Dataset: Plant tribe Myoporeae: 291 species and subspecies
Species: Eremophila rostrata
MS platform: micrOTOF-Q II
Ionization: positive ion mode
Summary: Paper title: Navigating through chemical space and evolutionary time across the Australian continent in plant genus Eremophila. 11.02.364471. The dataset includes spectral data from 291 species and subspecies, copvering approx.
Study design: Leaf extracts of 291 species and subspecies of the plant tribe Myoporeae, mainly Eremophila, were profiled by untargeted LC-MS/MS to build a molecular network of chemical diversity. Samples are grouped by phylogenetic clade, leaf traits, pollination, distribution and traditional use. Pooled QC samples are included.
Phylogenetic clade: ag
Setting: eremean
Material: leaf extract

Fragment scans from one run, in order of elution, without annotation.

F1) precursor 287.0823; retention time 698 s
91.0539 : 2.5
119.0488 : 8.9
123.0429 : 3.4
147.0437 : 56.0
148.0471 : 4.7
167.0335 : 100.0
168.0369 : 7.2

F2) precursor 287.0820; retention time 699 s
119.0492 : 8.9
123.0443 : 3.4
147.0438 : 52.7
148.0465 : 4.6
167.0333 : 100.0
168.0372 : 7.9

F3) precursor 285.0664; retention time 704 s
91.0564 : 2.3
107.0501 : 2.2
119.0481 : 10.5
123.0443 : 3.3
133.0647 : 4.5
147.0437 : 57.5
153.0176 : 6.3
167.0337 : 100.0
168.0386 : 2.9
242.0565 : 44.3
243.0587 : 6.6
270.0507 : 62.3
271.0541 : 11.2

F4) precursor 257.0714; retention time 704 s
91.0543 : 10.1
103.0554 : 11.7
107.0494 : 9.7
107.0789 : 4.2
131.0487 : 45.9
131.0905 : 6.6
132.0496 : 8.2
151.0333 : 7.3
153.0176 : 100.0
154.0269 : 6.8
239.0711 : 4.2
255.0718 : 5.2

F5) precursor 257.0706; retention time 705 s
69.0321 : 3.9
79.0542 : 2.6
91.0531 : 3.0
93.0011 : 2.9
103.0546 : 17.5
104.0598 : 4.8
105.0761 : 2.5
107.0551 : 3.2
131.0506 : 46.8
132.0491 : 4.5
147.1168 : 2.5
151.0389 : 2.7
153.0177 : 100.0
154.0221 : 8.4
173.0725 : 2.5
179.0615 : 3.6

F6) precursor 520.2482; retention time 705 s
93.0738 : 7.8
95.0510 : 9.6
97.0260 : 34.5
98.0353 : 9.7
109.0617 : 17.3
121.0623 : 13.5
121.1051 : 8.9
137.0576 : 7.1
149.0894 : 8.5
181.0806 : 21.8
191.1036 : 7.3
193.0840 : 11.0
209.1155 : 100.0
260.0984 : 7.4
277.0990 : 23.3
278.1020 : 8.9
295.1182 : 82.5
296.1140 : 10.1

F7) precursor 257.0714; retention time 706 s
79.0516 : 2.5
103.0527 : 16.6
104.0598 : 2.3
107.0518 : 2.3
131.0483 : 44.8
132.0516 : 4.8
151.0385 : 4.2
153.0181 : 100.0
154.0205 : 6.4
155.0199 : 2.1
173.0547 : 3.3

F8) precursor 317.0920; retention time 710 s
79.0570 : 4.8
117.0339 : 6.8
137.0543 : 3.8
145.0285 : 31.5
146.0324 : 4.1
149.0557 : 4.8
149.1201 : 3.1
153.0242 : 4.6
165.0484 : 3.1
167.0323 : 100.0
168.0369 : 7.8
169.0086 : 3.0
177.0530 : 61.8
178.0785 : 8.5
179.0667 : 3.2
193.0511 : 8.8
280.2733 : 3.2
302.0491 : 4.1

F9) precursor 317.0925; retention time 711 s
117.0325 : 5.8
137.0610 : 7.2
145.0279 : 30.8
149.0569 : 5.0
151.0389 : 2.5
153.0565 : 3.9
167.0334 : 100.0
168.0403 : 7.0
169.0344 : 3.0
177.0537 : 70.5
178.0561 : 8.7
185.0383 : 2.6
193.0481 : 7.0
213.0621 : 2.0
233.0746 : 2.1
259.0435 : 2.3
281.2538 : 2.5

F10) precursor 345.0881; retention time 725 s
83.1034 : 18.5
107.0836 : 18.2
108.0491 : 19.9
147.1088 : 21.2
284.0622 : 26.0
313.0799 : 19.2
315.0818 : 16.8
329.0667 : 100.0
329.1387 : 20.5
330.0731 : 97.6
330.1501 : 26.7
331.0843 : 27.7

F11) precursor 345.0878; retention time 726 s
147.0647 : 17.7
167.0332 : 17.4
175.0953 : 23.1
189.1012 : 19.5
257.0730 : 41.1
284.0645 : 75.5
301.0717 : 28.0
316.2519 : 20.9
329.0694 : 100.0
330.0815 : 49.3
331.0747 : 24.5

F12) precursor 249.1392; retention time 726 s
67.0579 : 8.4
69.0383 : 7.6
79.0554 : 7.9
81.0347 : 5.5
83.0487 : 100.0
84.0515 : 12.0
95.0493 : 9.0
105.0692 : 15.1
107.0485 : 6.3
111.0422 : 12.9
119.0835 : 23.6
120.0913 : 5.4
133.1015 : 9.0
143.0866 : 7.6
144.0895 : 13.1
147.0811 : 13.5
149.0982 : 5.8
151.0736 : 12.5

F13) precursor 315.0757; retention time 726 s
82.0668 : 4.2
91.0515 : 5.1
149.0216 : 50.0
150.0326 : 4.4
153.0192 : 51.0
153.0921 : 4.9
154.0175 : 9.2
167.0303 : 7.5
199.0744 : 76.2
200.0787 : 9.5
227.0708 : 100.0
228.0717 : 12.4
229.0830 : 4.4
231.0923 : 4.6
255.0625 : 42.9
256.0664 : 7.7
271.0485 : 4.6
273.0741 : 12.3

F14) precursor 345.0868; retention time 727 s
91.0519 : 14.8
95.0860 : 13.7
107.0514 : 18.2
163.0381 : 15.2
167.0343 : 32.1
199.0439 : 13.0
221.1397 : 12.6
229.0865 : 41.0
257.0853 : 41.0
258.0873 : 12.6
284.0633 : 16.4
285.0779 : 13.0
298.8144 : 13.9
300.0593 : 15.9
303.0805 : 13.5
329.0662 : 100.0
330.0677 : 50.9
330.1302 : 19.1

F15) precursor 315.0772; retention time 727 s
91.0553 : 5.2
103.0546 : 3.2
149.0239 : 42.1
150.0226 : 5.3
151.0281 : 2.3
153.0178 : 73.2
154.0209 : 6.2
167.0306 : 2.5
199.0749 : 78.0
200.0750 : 19.3
209.0862 : 2.8
227.0694 : 100.0
228.0758 : 12.9
228.1270 : 3.0
255.0642 : 29.3
256.0658 : 6.2
273.0735 : 12.0
300.0620 : 3.5

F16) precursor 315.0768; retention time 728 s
91.0533 : 7.2
103.0553 : 2.7
149.0229 : 44.8
153.0179 : 77.2
154.0196 : 4.6
171.0690 : 2.2
181.0634 : 2.4
199.0742 : 98.8
200.0768 : 16.1
209.0592 : 3.7
223.2259 : 2.2
227.0686 : 100.0
228.0714 : 12.3
255.0639 : 39.8
256.0653 : 8.1
273.0735 : 18.2
274.0764 : 3.3
300.0570 : 6.6

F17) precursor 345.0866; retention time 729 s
107.0506 : 20.6
163.0380 : 50.1
164.0377 : 4.5
167.0319 : 100.0
168.0362 : 8.1
181.0497 : 6.1
209.0478 : 6.5
229.0838 : 92.7
230.0905 : 10.4
231.0867 : 4.0
257.0794 : 94.7
258.0822 : 11.9
259.0827 : 4.0
285.0721 : 24.3
286.0736 : 3.3
303.0810 : 13.1
329.0678 : 7.9
330.0706 : 4.7

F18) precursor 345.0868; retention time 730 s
107.0493 : 17.6
119.0475 : 4.1
135.0417 : 2.9
163.0370 : 40.9
164.0370 : 3.8
167.0324 : 100.0
168.0358 : 8.6
181.0497 : 3.0
209.0402 : 9.6
229.0858 : 70.7
230.0874 : 12.8
231.0821 : 3.0
257.0795 : 86.9
258.0846 : 12.5
285.0740 : 36.0
286.0796 : 5.1
303.0837 : 9.6
329.0634 : 3.8

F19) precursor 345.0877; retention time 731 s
107.0492 : 12.5
119.0508 : 2.7
135.0441 : 3.1
163.0385 : 50.5
164.0413 : 4.0
167.0338 : 100.0
168.0360 : 9.7
181.0472 : 5.8
209.0454 : 7.6
229.0841 : 92.0
230.0870 : 15.5
257.0790 : 92.2
258.0831 : 15.7
285.0759 : 33.3
286.0793 : 5.3
303.0869 : 8.1
305.0925 : 2.3

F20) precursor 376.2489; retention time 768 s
275.1782 : 21.7
292.1931 : 60.6
293.1885 : 58.9
302.1829 : 100.0
303.2592 : 16.1
358.2580 : 23.4

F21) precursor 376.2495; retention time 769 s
209.1283 : 41.1
210.1290 : 24.0
219.1068 : 16.9
275.1737 : 40.6
292.1978 : 82.0
293.1888 : 100.0
294.1862 : 22.3
294.2260 : 18.8
302.1843 : 98.6
303.1875 : 28.9
303.2695 : 18.3
343.3168 : 14.2
358.2441 : 35.7
359.2516 : 19.6

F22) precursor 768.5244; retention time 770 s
376.2559 : 100.0
377.2575 : 25.0
378.2513 : 3.5
393.2839 : 69.8
394.2822 : 22.8
395.2790 : 7.1
529.3176 : 3.8

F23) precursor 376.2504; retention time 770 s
125.0703 : 8.6
126.0628 : 5.0
209.1285 : 42.9
210.1322 : 8.3
218.1233 : 13.6
243.0804 : 4.3
274.1952 : 4.1
275.1753 : 11.6
292.2014 : 80.9
293.1875 : 66.8
294.1952 : 8.8
295.1890 : 4.2
302.1860 : 100.0
303.1821 : 15.7
304.2183 : 4.6
358.2415 : 19.7
358.2797 : 10.6
359.2473 : 4.5

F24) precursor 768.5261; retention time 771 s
344.3212 : 2.1
376.2574 : 100.0
376.4071 : 2.2
377.2624 : 20.2
378.2635 : 4.1
393.2807 : 67.2
394.2798 : 22.2
395.2890 : 4.5

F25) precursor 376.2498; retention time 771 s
125.0686 : 4.1
208.1475 : 5.6
209.1253 : 32.6
210.1380 : 6.3
218.1284 : 11.5
275.1714 : 13.5
276.1913 : 3.8
292.1995 : 62.1
293.1852 : 62.7
294.1906 : 14.3
302.1848 : 100.0
303.1841 : 21.3
304.1924 : 5.1
348.2723 : 3.6
358.2467 : 15.6
359.2404 : 3.9
359.2867 : 6.4

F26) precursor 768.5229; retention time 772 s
376.2562 : 100.0
377.2611 : 22.6
378.2728 : 3.1
393.2849 : 66.3
394.2814 : 23.3
395.2884 : 2.2

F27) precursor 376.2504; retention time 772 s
85.0663 : 4.7
125.0699 : 7.8
208.1468 : 8.5
209.1265 : 38.5
218.1297 : 13.6
219.1156 : 5.4
274.1930 : 5.9
275.1775 : 15.1
276.1768 : 4.9
292.2023 : 75.9
293.1864 : 85.0
294.1852 : 14.4
302.1852 : 100.0
303.1920 : 20.3
343.2246 : 6.0
358.2502 : 25.9
359.2455 : 8.8

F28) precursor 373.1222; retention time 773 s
57.0711 : 10.3
125.0684 : 10.0
153.0194 : 10.0
195.0293 : 9.0
208.1433 : 8.2
209.1290 : 29.2
209.1756 : 14.0
218.1310 : 14.2
243.0635 : 9.3
275.1741 : 19.7
292.2001 : 70.8
293.1812 : 57.7
302.1856 : 100.0
302.2618 : 13.7
358.2497 : 21.7

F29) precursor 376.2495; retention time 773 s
208.1448 : 10.0
209.1292 : 33.5
210.1187 : 7.5
218.1356 : 5.3
219.1262 : 7.6
274.2789 : 4.5
275.1772 : 9.8
276.1816 : 5.2
292.2004 : 92.5
293.1867 : 70.8
294.1992 : 9.9
302.1846 : 100.0
303.1830 : 38.6
358.2428 : 27.3
359.2394 : 8.1

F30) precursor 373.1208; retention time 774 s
85.0632 : 22.8
153.0151 : 11.9
209.1286 : 27.3
234.1562 : 14.5
243.0596 : 16.1
271.0772 : 10.6
275.1699 : 13.2
292.1994 : 68.3
293.1843 : 90.0
302.1880 : 100.0
318.2863 : 13.7

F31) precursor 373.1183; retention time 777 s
85.0702 : 90.9
109.0965 : 39.4
125.0669 : 37.9
153.0208 : 59.1
215.0580 : 100.0
218.1297 : 37.9
243.0693 : 76.5
271.0622 : 61.4
289.0733 : 44.7
292.1982 : 62.1
293.1805 : 100.0
302.1809 : 83.3

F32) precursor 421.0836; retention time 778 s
105.0333 : 100.0
106.0369 : 7.2
255.0440 : 4.5
300.9960 : 4.7
301.0711 : 5.2
421.0859 : 58.6

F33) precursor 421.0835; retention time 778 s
77.0453 : 4.5
105.0323 : 100.0
106.0355 : 6.5
111.0850 : 3.7
153.0025 : 4.2
250.1627 : 3.9
301.0629 : 4.1

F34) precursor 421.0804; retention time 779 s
77.0356 : 6.0
105.0330 : 100.0
106.0380 : 11.5
121.0277 : 4.3
167.0399 : 3.2
301.0686 : 5.5
376.2684 : 3.1
394.2948 : 3.5

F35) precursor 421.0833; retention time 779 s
77.0411 : 3.2
105.0337 : 100.0
106.0351 : 7.0
121.0299 : 3.0
301.0929 : 3.0
346.0650 : 3.0

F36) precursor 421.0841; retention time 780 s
77.0388 : 4.9
105.0324 : 100.0
106.0378 : 7.4
121.0293 : 2.8
301.0648 : 3.4
316.0541 : 4.6
362.0755 : 3.0
387.1929 : 3.2
421.0888 : 64.0

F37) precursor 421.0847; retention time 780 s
77.0402 : 9.6
105.0331 : 100.0
106.0358 : 11.5
135.0393 : 4.6
301.0723 : 6.9
302.0703 : 3.9
421.0900 : 72.9

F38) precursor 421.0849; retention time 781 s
77.0397 : 6.0
105.0338 : 100.0
106.0386 : 8.2
121.0288 : 6.6
301.0719 : 9.4
316.0195 : 3.6
376.1790 : 3.8
402.2416 : 5.5
421.0896 : 86.1

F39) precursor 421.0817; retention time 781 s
77.0363 : 9.3
105.0333 : 100.0
106.0389 : 7.2
231.1485 : 4.5
301.0637 : 16.4
332.1443 : 4.1
337.2360 : 5.7

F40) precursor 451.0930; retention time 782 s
135.0439 : 100.0
136.0526 : 8.9
171.0702 : 5.0
187.0147 : 6.5
249.1435 : 10.9

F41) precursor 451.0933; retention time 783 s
135.0431 : 100.0
136.0456 : 15.8
249.1458 : 4.8
285.0748 : 4.2
301.0844 : 4.2
348.2331 : 4.5

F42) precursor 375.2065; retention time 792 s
83.0511 : 62.3
95.0472 : 100.0
133.0948 : 27.7
135.0784 : 22.3
173.1593 : 19.2
191.1433 : 49.3
197.1246 : 22.9
201.1296 : 54.4
205.1564 : 22.6
214.8607 : 20.2
219.1628 : 19.9
223.1195 : 20.2
255.1719 : 34.6
260.2124 : 22.3
292.1885 : 29.1
293.1842 : 38.7
302.1732 : 30.5
315.1867 : 48.3

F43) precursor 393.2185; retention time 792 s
95.0464 : 9.6
107.0733 : 4.4
119.0808 : 4.7
124.0880 : 5.1
133.1042 : 8.2
139.1283 : 4.9
141.0538 : 4.2
173.1293 : 5.5
191.1415 : 10.3
191.1880 : 4.6
202.1265 : 8.6
219.1351 : 8.8
251.1786 : 4.1
297.1683 : 15.0
298.1756 : 4.2
315.1791 : 4.9
376.2568 : 100.0
377.2652 : 25.9

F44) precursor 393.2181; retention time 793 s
95.0496 : 21.9
119.0843 : 6.2
123.1161 : 6.9
133.1004 : 13.9
175.1493 : 11.0
191.1437 : 16.4
201.1265 : 15.1
202.1275 : 7.3
209.1543 : 8.7
219.1376 : 23.6
237.1440 : 7.2
251.1703 : 5.4
252.1704 : 5.5
255.1617 : 6.9
297.1692 : 18.0
298.1649 : 5.5
376.2578 : 100.0
377.2667 : 25.5

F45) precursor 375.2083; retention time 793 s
67.0531 : 15.1
83.0490 : 58.2
95.0492 : 100.0
95.0894 : 16.0
119.0797 : 14.4
133.1013 : 17.1
173.1305 : 12.7
174.1318 : 9.8
177.1297 : 12.8
189.1288 : 11.0
191.1394 : 22.4
201.1281 : 47.1
202.1252 : 13.8
293.1889 : 22.4
297.1855 : 21.7
302.1895 : 15.4
315.1973 : 33.3
333.2085 : 12.1

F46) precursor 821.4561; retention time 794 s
113.0957 : 18.1
175.1482 : 9.1
201.1280 : 7.7
203.1420 : 7.8
205.1600 : 11.9
297.1719 : 55.2
298.1840 : 5.7
309.1677 : 20.3
310.1685 : 5.4
315.1942 : 25.5
316.1974 : 8.0
333.2047 : 19.8
357.2041 : 22.1
375.2135 : 100.0
376.2120 : 34.6
393.2235 : 40.2
394.2240 : 10.4
411.2405 : 5.8

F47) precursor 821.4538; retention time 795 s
113.0965 : 21.4
175.1483 : 9.9
201.1316 : 13.6
237.1451 : 7.9
255.1550 : 8.7
287.2129 : 6.4
297.1722 : 49.6
298.1725 : 13.1
309.1681 : 23.4
315.1868 : 23.7
316.1910 : 8.5
333.2069 : 26.3
357.2059 : 23.1
375.2155 : 100.0
376.2172 : 16.8
393.2260 : 52.6
394.2231 : 17.1
411.2333 : 8.6

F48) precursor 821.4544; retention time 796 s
113.0961 : 15.5
175.1470 : 10.3
201.1285 : 9.7
231.1391 : 5.3
255.1571 : 7.3
297.1726 : 33.8
298.1789 : 8.0
309.1752 : 19.7
315.1908 : 22.3
323.1753 : 5.6
333.1994 : 17.4
334.2173 : 5.6
357.2054 : 13.1
375.2163 : 100.0
376.2189 : 20.0
393.2283 : 46.7
394.2372 : 12.3
411.2369 : 9.1

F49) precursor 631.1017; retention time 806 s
274.0596 : 4.2
301.0695 : 12.3
302.0343 : 6.6
302.0664 : 8.1
303.0505 : 22.7
304.0943 : 5.6
329.0646 : 23.5
330.0716 : 18.7
331.0816 : 9.5
332.0705 : 4.1
631.0978 : 100.0

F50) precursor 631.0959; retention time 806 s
99.0380 : 5.7
301.0636 : 18.1
302.0307 : 12.6
303.0472 : 28.5
304.0486 : 5.9
329.0584 : 29.6
329.0987 : 18.2
329.1858 : 5.6
330.0721 : 31.6
331.0779 : 23.9
332.0783 : 10.1
484.2808 : 4.9
613.0915 : 5.3
631.1053 : 100.0

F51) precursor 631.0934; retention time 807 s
301.0692 : 28.8
303.0474 : 100.0
329.0650 : 90.2
330.0740 : 72.6
331.0820 : 39.6
341.0587 : 19.3
524.2533 : 24.2

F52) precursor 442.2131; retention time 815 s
147.0836 : 14.9
241.0805 : 13.9
295.1312 : 19.7
309.1450 : 27.9
313.1391 : 14.3
327.1596 : 12.3
328.1528 : 13.2
328.1948 : 13.2
361.1752 : 16.7
371.1664 : 18.2
379.1894 : 23.4
389.1721 : 35.2
407.1831 : 100.0
408.1810 : 26.9
408.2372 : 18.9
425.1965 : 66.9
425.2756 : 14.3
426.1969 : 25.6

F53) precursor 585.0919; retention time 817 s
153.0468 : 7.0
171.1028 : 5.8
241.0521 : 14.4
270.0553 : 24.1
271.0576 : 100.0
272.0788 : 10.8
313.0487 : 6.3
315.0463 : 77.9
316.0547 : 94.9
316.2133 : 7.2
317.0634 : 15.6
568.1187 : 5.5
585.0958 : 88.9

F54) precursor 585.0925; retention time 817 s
127.0300 : 4.4
241.0523 : 15.4
270.0511 : 17.2
271.0591 : 100.0
272.0655 : 19.9
287.0558 : 5.4
301.0337 : 4.6
315.0486 : 89.1
315.1845 : 3.5
316.0576 : 79.8
316.1453 : 4.6
317.0629 : 17.4
318.0840 : 6.3
524.4485 : 5.0
542.3233 : 3.6
585.0968 : 98.9

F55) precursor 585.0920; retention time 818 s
133.1094 : 2.9
241.0472 : 10.0
242.0753 : 3.2
270.0470 : 20.6
271.0567 : 94.5
272.0656 : 14.1
287.0498 : 10.5
291.1104 : 2.5
301.0275 : 2.7
301.8801 : 2.4
315.0455 : 63.1
316.0561 : 94.6
317.0561 : 13.1
318.0641 : 4.3
426.7932 : 2.7
483.9772 : 3.2
567.0349 : 2.5
585.0996 : 100.0

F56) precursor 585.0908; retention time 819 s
203.0258 : 3.3
241.0535 : 9.0
242.0532 : 4.4
243.0586 : 2.9
270.0545 : 17.2
271.0597 : 99.2
272.0620 : 18.5
272.1992 : 3.0
273.0559 : 3.8
287.0569 : 8.1
301.0471 : 2.8
315.0499 : 74.2
316.0551 : 100.0
317.0610 : 18.4
318.0546 : 3.0
376.0212 : 2.8
567.1129 : 4.2
567.1752 : 2.9

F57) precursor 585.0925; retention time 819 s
241.0489 : 8.2
270.0528 : 29.0
271.0581 : 100.0
272.0628 : 19.2
273.0705 : 2.7
287.0515 : 9.9
288.0638 : 2.7
299.0836 : 2.7
301.0518 : 3.6
315.0483 : 75.5
316.0550 : 89.4
317.0627 : 12.3
317.1205 : 2.3
318.0533 : 3.4
477.2935 : 2.3
533.2700 : 2.3
567.1010 : 4.6
585.0961 : 87.6

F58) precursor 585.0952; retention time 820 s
147.0394 : 2.8
176.1330 : 2.9
241.0493 : 9.2
242.0443 : 2.4
269.0435 : 4.8
270.0507 : 23.5
271.0565 : 91.8
272.0623 : 13.8
287.0521 : 11.6
301.0363 : 5.5
315.0484 : 69.9
315.2068 : 2.8
316.0562 : 100.0
316.1773 : 5.1
317.0635 : 9.7
525.2402 : 2.7
567.0745 : 2.6
585.1012 : 86.4

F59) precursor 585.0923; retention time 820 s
121.0780 : 3.8
207.0504 : 6.3
241.0518 : 10.0
270.0569 : 27.4
271.0597 : 94.3
272.0593 : 18.2
287.0532 : 9.6
301.0257 : 3.1
301.0613 : 6.2
302.0374 : 3.8
314.6926 : 2.9
315.0500 : 80.2
316.0562 : 100.0
317.0594 : 13.1
318.0531 : 3.6
364.2554 : 3.2
472.8661 : 3.1
567.0723 : 3.4

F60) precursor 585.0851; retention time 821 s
109.0593 : 3.1
153.0156 : 3.3
241.0442 : 9.2
242.0578 : 4.5
270.0534 : 23.1
271.0590 : 99.0
272.0659 : 9.7
287.0581 : 9.0
300.0430 : 2.9
307.1841 : 3.4
315.0497 : 79.0
316.0571 : 100.0
317.0610 : 18.1
318.0628 : 4.0
567.0623 : 2.9

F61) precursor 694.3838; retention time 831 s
91.0418 : 10.7
111.0916 : 7.8
127.0405 : 6.7
145.0504 : 11.0
161.0885 : 7.6
163.0578 : 25.5
167.1403 : 7.5
177.1692 : 9.2
243.2090 : 23.2
245.2597 : 6.1
261.2183 : 62.0
262.2219 : 16.2
335.2513 : 22.9
336.2542 : 8.1
353.2685 : 100.0
354.2793 : 16.1
355.2733 : 6.9
449.1765 : 7.0

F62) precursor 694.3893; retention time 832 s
91.0352 : 5.9
95.0852 : 9.3
98.8963 : 6.9
107.0885 : 5.1
109.1014 : 8.6
123.1173 : 6.7
149.1368 : 6.4
161.1304 : 5.4
163.0573 : 18.2
177.1605 : 11.1
200.8072 : 4.9
243.2075 : 27.7
261.2220 : 54.3
262.2173 : 13.3
335.2606 : 9.8
353.2666 : 100.0
354.2709 : 25.9
437.3759 : 5.1

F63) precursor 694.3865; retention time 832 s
91.0379 : 7.2
95.0860 : 10.5
119.0886 : 6.0
123.1138 : 10.0
145.0481 : 16.0
147.1125 : 6.5
149.1376 : 7.0
159.1128 : 6.8
163.0592 : 40.8
243.2006 : 23.8
261.2208 : 55.1
262.2265 : 7.9
279.2351 : 6.0
335.2513 : 18.4
353.2686 : 100.0
354.2763 : 21.0
462.2767 : 6.2
561.6185 : 6.3

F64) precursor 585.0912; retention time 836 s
122.0871 : 23.4
220.0901 : 18.8
241.0569 : 56.3
271.0600 : 100.0
272.0582 : 18.8
287.0570 : 62.8
287.0992 : 32.2
302.0691 : 24.9
315.0453 : 80.5
316.0615 : 81.6
316.1205 : 29.9
551.3435 : 21.5
559.4522 : 21.1
567.0776 : 23.8

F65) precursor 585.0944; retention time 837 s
241.0493 : 5.6
253.0610 : 3.4
270.0466 : 2.9
271.0535 : 19.6
272.0623 : 5.1
287.0563 : 9.9
288.0575 : 3.3
289.0624 : 3.2
301.0319 : 3.2
315.0452 : 18.3
315.1118 : 3.3
316.0516 : 9.4
316.1185 : 3.6
317.0584 : 4.3
533.2794 : 2.9
567.0840 : 4.9
568.0919 : 3.1
585.0974 : 100.0

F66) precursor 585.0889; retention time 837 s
241.0475 : 91.7
270.0465 : 13.5
271.0582 : 86.5
272.0680 : 27.9
287.0550 : 42.7
315.0482 : 66.0
316.0555 : 100.0
317.0454 : 14.8
416.1185 : 13.3
567.0822 : 32.7
568.0912 : 25.3

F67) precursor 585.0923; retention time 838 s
121.0361 : 2.6
241.0512 : 10.6
246.9865 : 2.5
261.1749 : 2.4
270.0552 : 4.4
271.0601 : 25.6
272.0609 : 4.9
287.0526 : 13.8
315.0482 : 14.6
316.0549 : 18.1
323.1848 : 2.6
461.2745 : 2.6
530.4269 : 2.5
567.0869 : 6.4
568.1965 : 2.9
585.1008 : 100.0

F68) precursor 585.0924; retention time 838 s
209.0803 : 2.3
241.0459 : 17.1
242.0528 : 2.2
261.0862 : 2.3
271.0621 : 22.9
287.0573 : 12.0
288.0678 : 2.5
315.0486 : 11.9
316.0569 : 15.9
317.0590 : 2.2
567.0883 : 6.8
568.1486 : 2.4
585.0996 : 100.0

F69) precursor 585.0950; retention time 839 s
241.0484 : 16.9
263.1260 : 2.6
270.0518 : 5.4
271.0605 : 28.6
272.0675 : 5.4
287.0556 : 18.3
288.0606 : 5.0
299.0899 : 3.0
315.0494 : 10.5
316.0586 : 30.0
317.0835 : 3.6
415.0769 : 2.6
446.2654 : 3.0
550.4749 : 3.0
554.4169 : 2.6
567.0919 : 6.4
585.0998 : 100.0

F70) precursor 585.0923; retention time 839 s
167.0284 : 3.5
241.0500 : 12.5
253.0493 : 4.9
270.0468 : 4.2
271.0583 : 25.5
272.0663 : 3.2
287.0546 : 14.5
315.0488 : 13.9
316.0569 : 9.0
567.0983 : 3.6
568.0909 : 3.6
585.0989 : 100.0

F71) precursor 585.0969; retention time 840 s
232.1111 : 4.3
241.0507 : 19.1
270.0677 : 8.0
271.0589 : 25.8
287.0622 : 4.6
315.0505 : 11.3
316.0599 : 18.2
349.2205 : 4.6
567.0966 : 5.2
585.1006 : 100.0

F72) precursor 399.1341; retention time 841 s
83.0825 : 5.1
111.0802 : 100.0
111.1171 : 6.7
112.0847 : 11.2
113.0979 : 4.6
149.0703 : 4.7
153.0176 : 12.3
154.0187 : 5.9
199.1008 : 6.3
215.0564 : 5.1
243.0642 : 8.6
271.0536 : 11.5

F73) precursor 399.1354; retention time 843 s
69.0314 : 10.6
69.0721 : 2.4
70.0358 : 5.7
83.0840 : 8.2
93.0700 : 2.4
111.0804 : 100.0
112.0830 : 10.1
113.0959 : 2.2
153.0159 : 6.3
202.0777 : 2.5
203.0959 : 2.5
243.0665 : 9.3
243.1130 : 2.3
271.0564 : 14.2

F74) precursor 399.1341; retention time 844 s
69.0331 : 9.9
83.0873 : 3.5
105.0466 : 2.6
105.0765 : 2.2
111.0790 : 100.0
112.0817 : 16.6
149.0465 : 2.6
153.0186 : 5.6
215.0674 : 3.9
215.1471 : 2.7
243.0623 : 8.1
249.1446 : 6.1
271.0538 : 11.8
